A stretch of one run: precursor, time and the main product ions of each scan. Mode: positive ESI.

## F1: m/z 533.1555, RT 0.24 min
big peaks (> 50 %): [362.098]
mid-size peaks (15–50 %): [191.038	200.044	263.060	272.066	281.071	353.092	354.108]
small peaks (≤ 15 %): [182.034	264.075	279.038	321.049	344.087	345.103]

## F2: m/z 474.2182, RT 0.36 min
big peaks (> 50 %): [132.102]
mid-size peaks (15–50 %): [86.097]
small peaks (≤ 15 %): [85.028	87.101	133.104	145.049	163.059]

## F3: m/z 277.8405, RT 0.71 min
big peaks (> 50 %): [136.076]
mid-size peaks (15–50 %): [84.083	116.071	119.050	241.130]
small peaks (≤ 15 %): [70.067	86.098	91.056	112.089	129.101	137.076	173.131	223.121	225.170]

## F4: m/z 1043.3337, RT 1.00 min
big peaks (> 50 %): [441.144	603.197]
mid-size peaks (15–50 %): [604.197]
small peaks (≤ 15 %): [279.093	318.068	321.102	442.146	443.144	463.130	605.200]

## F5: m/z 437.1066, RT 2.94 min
big peaks (> 50 %): [279.089	371.070]
mid-size peaks (15–50 %): [124.086	156.012	204.045	335.048	353.059]
small peaks (≤ 15 %): [108.045	186.033	198.053	280.093	307.070	317.038	372.070]

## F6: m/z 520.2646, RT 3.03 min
big peaks (> 50 %): [136.076	215.140	250.118]
mid-size peaks (15–50 %): [129.103	146.059	233.092	239.151	240.134	292.131]
small peaks (≤ 15 %): [137.079	181.096	188.073	251.120	257.164]

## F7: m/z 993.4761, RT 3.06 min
big peaks (> 50 %): [204.087]
mid-size peaks (15–50 %): [138.055	168.065	186.076]
small peaks (≤ 15 %): [126.055	144.069	169.072	187.076	205.088	222.098	882.431	975.967	983.969	984.956]

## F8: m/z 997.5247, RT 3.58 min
big peaks (> 50 %): [569.294]
mid-size peaks (15–50 %): [570.298	656.327	865.470	997.523]
small peaks (≤ 15 %): [324.156	411.191	437.240	524.274	526.288	571.298	657.331	752.386	866.471]

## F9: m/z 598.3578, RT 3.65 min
big peaks (> 50 %): [244.131]
mid-size peaks (15–50 %): [147.077	245.132]
small peaks (≤ 15 %): [216.136	227.106	327.169	398.202	416.215	544.312]

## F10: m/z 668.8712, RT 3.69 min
big peaks (> 50 %): [136.076	299.139]
mid-size peaks (15–50 %): [86.098	129.103	133.061	197.129	217.120	244.129	246.146	268.168	300.145	327.134	381.252	455.193]

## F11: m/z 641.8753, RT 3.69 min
big peaks (> 50 %): [244.131]
mid-size peaks (15–50 %): [147.077]
small peaks (≤ 15 %): [173.129	201.125	216.100	216.136	227.103	245.134	303.133	503.248]

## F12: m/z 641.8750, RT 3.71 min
big peaks (> 50 %): [244.130]
mid-size peaks (15–50 %): [147.077]
small peaks (≤ 15 %): [70.067	129.103	130.051	173.129	201.126	216.100	216.135	227.104	245.134	303.132]

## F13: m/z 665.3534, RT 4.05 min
big peaks (> 50 %): [120.082	233.131	261.125]
mid-size peaks (15–50 %): [129.103	136.079	187.109	233.165	261.163	405.217	424.190	495.230	623.322]
small peaks (≤ 15 %): [262.127	535.780]

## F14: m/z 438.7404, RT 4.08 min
big peaks (> 50 %): [188.072]
mid-size peaks (15–50 %): [146.062	159.093]
small peaks (≤ 15 %): [84.083	129.103	130.067	144.082	157.099	181.135	183.152	189.077	205.098	374.240	386.246]

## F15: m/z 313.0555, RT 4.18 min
big peaks (> 50 %): [124.089	142.007	204.046]
mid-size peaks (15–50 %): [144.003	186.036	189.974	211.100	313.056]
small peaks (≤ 15 %): [95.062	122.073	123.078	125.091	191.972	205.050]

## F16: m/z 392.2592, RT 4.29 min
big peaks (> 50 %): [120.082]
mid-size peaks (15–50 %): [86.098	233.167]
small peaks (≤ 15 %): [121.085	234.171	245.188]

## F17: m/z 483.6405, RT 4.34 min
big peaks (> 50 %): [136.078]
mid-size peaks (15–50 %): [86.097	129.104	132.105	183.151]
small peaks (≤ 15 %): [84.046	84.083	101.073	200.142	211.148	247.148	337.228	339.208	393.770]

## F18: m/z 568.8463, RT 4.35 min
big peaks (> 50 %): [136.077	339.207	405.255]
mid-size peaks (15–50 %): [101.073	129.104	183.153	211.147	502.270	502.308]
small peaks (≤ 15 %): [197.168	231.174	235.148	387.243	406.256]

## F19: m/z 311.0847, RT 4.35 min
big peaks (> 50 %): [156.079]
mid-size peaks (15–50 %): [108.046	156.013]
small peaks (≤ 15 %): [92.052	141.056	154.061	155.070	157.017	157.081	173.061	218.026	230.083	245.106	311.086]

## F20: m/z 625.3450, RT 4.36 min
big peaks (> 50 %): [622.036]
mid-size peaks (15–50 %): [623.040]
small peaks (≤ 15 %): [475.999	477.995	540.012	558.024]

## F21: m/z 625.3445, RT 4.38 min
big peaks (> 50 %): [622.036]
mid-size peaks (15–50 %): [623.039]
small peaks (≤ 15 %): [393.975	475.999	477.995	540.012	558.024]

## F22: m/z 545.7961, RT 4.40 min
big peaks (> 50 %): [120.082	403.181]
mid-size peaks (15–50 %): [272.140	279.174]
small peaks (≤ 15 %): [101.073	121.086	132.102	188.098	191.120	255.110	293.166	315.180	371.194	375.183]

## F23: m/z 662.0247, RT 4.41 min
big peaks (> 50 %): [120.083	129.104	233.132	261.127]
mid-size peaks (15–50 %): [136.078	185.131	187.110	234.136	357.157	405.217	405.717	424.191	495.231	654.363]

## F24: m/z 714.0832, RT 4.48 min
big peaks (> 50 %): [129.104	159.094	620.851]
mid-size peaks (15–50 %): [101.073	130.067	136.078	200.141	231.174	315.148	621.352	677.392	677.894]
small peaks (≤ 15 %): [204.116	298.121]

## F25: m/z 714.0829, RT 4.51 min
big peaks (> 50 %): [129.104	159.094]
mid-size peaks (15–50 %): [130.067	136.078	200.142	231.172	298.123	315.150	620.851	621.353	677.393	677.896]
small peaks (≤ 15 %): [86.098	678.398]

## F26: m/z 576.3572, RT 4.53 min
big peaks (> 50 %): [404.732	405.233]
mid-size peaks (15–50 %): [86.098	155.083	183.151	211.147	231.173	342.208	356.206	390.734	391.235	410.256	447.276	461.277]

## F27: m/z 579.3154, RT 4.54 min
big peaks (> 50 %): [342.208	390.735	404.732]
mid-size peaks (15–50 %): [70.068	86.099	155.083	183.151	211.147	231.173	342.708	391.235	405.232	410.258	447.277]

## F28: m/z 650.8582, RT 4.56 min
big peaks (> 50 %): [230.116]
mid-size peaks (15–50 %): [173.131	201.125	300.195	337.230	365.221]
small peaks (≤ 15 %): [70.067	155.083	213.089	231.121	245.130	252.138	594.336	609.342]

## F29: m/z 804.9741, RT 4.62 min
big peaks (> 50 %): [159.094	315.150	412.247	689.890	739.426	739.928]
mid-size peaks (15–50 %): [298.122	355.707	412.752	468.791	532.820	625.862	690.392	710.403]

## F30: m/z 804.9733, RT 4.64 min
big peaks (> 50 %): [159.094	315.149	412.248]
mid-size peaks (15–50 %): [242.153	298.122	355.704	532.820	625.859	626.364	689.890	690.393	710.401	739.424	739.927]

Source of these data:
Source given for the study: food metagenome
MS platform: maXis
Study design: Food and beverage samples from Italy, including plants, insects, dairy and processed foods, were profiled by untargeted LC-MS/MS after ethanol-water extraction. The design is a survey of many food types, with no treatment groups.
Extract: ethanol-water (19:1)
Method: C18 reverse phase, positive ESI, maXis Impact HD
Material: ginger kefir
Title: GFOP - Food - Italy - Italy plate2
